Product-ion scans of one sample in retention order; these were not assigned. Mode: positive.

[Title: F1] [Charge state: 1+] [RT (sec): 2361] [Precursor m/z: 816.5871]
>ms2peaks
184.023; 100
506.441; 3
550.337; 16
631.602; 15
675.568; 11
756.530; 2
757.585; 1
798.630; 2
//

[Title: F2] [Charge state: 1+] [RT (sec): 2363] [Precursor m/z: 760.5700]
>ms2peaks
184.028; 100
185.010; 27
186.022; 11
376.212; 2
//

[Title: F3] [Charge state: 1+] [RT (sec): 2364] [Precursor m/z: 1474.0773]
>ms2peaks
690.649; 68
704.591; 15
705.564; 10
715.593; 12
716.614; 95
732.718; 19
742.680; 22
758.617; 87
767.704; 13
768.708; 26
769.668; 15
772.694; 15
784.563; 100
798.696; 14
951.713; 9
952.694; 11
967.782; 13
1415.186; 14
//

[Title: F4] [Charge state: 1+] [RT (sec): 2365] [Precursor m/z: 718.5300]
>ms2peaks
184.010; 19
184.990; 2
556.554; 7
575.537; 9
576.561; 13
577.512; 100
578.177; 4
700.592; 2
//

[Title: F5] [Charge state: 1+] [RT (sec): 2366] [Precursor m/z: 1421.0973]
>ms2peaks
289.998; 2
705.111; 4
705.762; 44
706.647; 10
714.603; 2
715.709; 13
716.636; 100
717.867; 29
718.656; 5
719.602; 2
730.685; 9
731.687; 7
758.886; 4
888.724; 5
899.596; 81
1259.991; 2
1362.421; 3
1403.196; 2
//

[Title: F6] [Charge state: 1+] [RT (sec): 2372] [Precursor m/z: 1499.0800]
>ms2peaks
691.651; 38
706.673; 40
707.648; 51
732.625; 65
733.593; 69
740.590; 45
741.650; 45
759.648; 44
766.623; 95
767.689; 97
791.590; 51
792.623; 100
793.675; 86
794.638; 46
808.643; 73
809.602; 52
976.645; 42
1440.079; 44
//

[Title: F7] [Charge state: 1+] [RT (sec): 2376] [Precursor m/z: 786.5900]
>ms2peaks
184.012; 100
185.019; 29
186.055; 10
503.374; 1
504.391; 1
//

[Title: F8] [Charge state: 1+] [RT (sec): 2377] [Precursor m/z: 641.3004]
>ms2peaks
137.071; 1
151.082; 1
249.229; 3
267.245; 67
339.979; 21
584.527; 1
585.457; 6
622.718; 2
624.234; 100
625.107; 1
//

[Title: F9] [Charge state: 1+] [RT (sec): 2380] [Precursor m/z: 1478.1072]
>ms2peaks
720.563; 87
721.694; 2
732.578; 32
734.676; 12
746.584; 38
747.556; 2
758.596; 100
759.747; 2
760.622; 5
772.589; 15
805.753; 2
843.729; 2
903.647; 5
915.615; 2
929.724; 2
941.705; 6
1419.066; 8
//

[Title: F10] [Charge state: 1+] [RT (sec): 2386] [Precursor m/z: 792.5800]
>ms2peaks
184.026; 100
184.997; 17
186.022; 4
480.405; 1
481.447; 2
550.363; 3
551.354; 7
552.370; 3
650.609; 2
651.583; 55
792.574; 1
//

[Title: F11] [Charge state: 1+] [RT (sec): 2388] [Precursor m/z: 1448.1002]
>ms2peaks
450.231; 1
690.561; 73
704.584; 10
716.578; 8
730.591; 1
732.618; 6
746.604; 1
758.563; 100
759.869; 1
772.597; 15
873.608; 4
941.722; 7
1389.133; 5
//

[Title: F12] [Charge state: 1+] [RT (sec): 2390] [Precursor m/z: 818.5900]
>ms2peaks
184.033; 100
185.009; 17
186.016; 3
506.382; 1
507.370; 2
550.338; 5
551.345; 11
552.346; 4
633.545; 1
759.502; 1
//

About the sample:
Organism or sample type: Homo sapiens
Acquired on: LTQ Orbitrap Velos
Preparation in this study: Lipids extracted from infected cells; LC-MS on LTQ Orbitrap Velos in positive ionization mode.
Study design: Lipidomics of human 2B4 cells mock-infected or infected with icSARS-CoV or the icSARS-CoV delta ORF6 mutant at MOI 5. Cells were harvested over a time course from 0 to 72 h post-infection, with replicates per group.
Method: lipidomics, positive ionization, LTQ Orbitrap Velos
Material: cells
Strain: 2B4
Dose: MOI 5
Time: 60 h post-infection
Treatment: icSARS-CoV infection
Project: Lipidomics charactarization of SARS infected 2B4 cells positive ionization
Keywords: proteomics
